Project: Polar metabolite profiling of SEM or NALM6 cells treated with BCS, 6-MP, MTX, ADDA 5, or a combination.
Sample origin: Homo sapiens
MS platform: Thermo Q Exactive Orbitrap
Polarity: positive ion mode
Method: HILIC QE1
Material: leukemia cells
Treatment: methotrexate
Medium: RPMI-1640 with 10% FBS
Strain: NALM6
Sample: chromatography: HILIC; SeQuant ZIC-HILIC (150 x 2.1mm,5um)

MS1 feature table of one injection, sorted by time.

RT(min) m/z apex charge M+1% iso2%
14.24 124.082 5.5e5 - - -
14.24 124.095 1.7e5 - - -
14.24 126.093 1.3e5 - - -
14.24 138.105 6.7e4 - - -
14.24 347.953 4.4e4 - - -
14.27 428.036 5.7e4 - - -
14.27 137.059 4.3e4 - - -
14.27 121.076 4.3e4 - - -
14.27 206.044 3.9e4 - - -
14.27 128.107 3.8e4 - - -
14.27 197.001 3.5e4 - - -
14.27 113.963 3.1e4 - - -
14.29 150.066 4.0e4 - - -
14.32 121.028 3.7e4 - - -
14.35 165.983 4.6e4 - - -
14.35 204.076 3.5e4 - - -
14.38 171.040 3.5e4 - - -
14.38 192.138 3.2e4 - - -
14.43 100.063 7.4e5 - - -
14.46 110.071 3.6e4 - - -
14.46 352.168 3.4e4 - - -
14.49 101.071 9.5e5 - - -
14.49 124.082 5.5e5 - - -
14.49 119.085 1.8e5 - - -
14.49 125.037 3.3e4 - - -
14.51 125.084 7.2e5 - - -
14.51 124.082 5.0e5 - - -
14.51 124.124 1.4e5 - - -
14.51 124.100 6.5e4 - - -
14.51 710.076 6.1e4 - - -
14.51 101.066 4.1e4 - - -
14.51 208.060 3.6e4 - - -
14.51 143.118 3.3e4 - - -
14.54 142.061 3.8e4 - - -
14.57 171.993 5.8e4 - - -
14.57 136.050 3.5e4 - - -
14.57 118.122 3.4e4 - - -
14.57 73.076 3.2e4 - - -
14.59 154.990 2.0e5 - - -
14.59 159.076 6.4e4 - - -
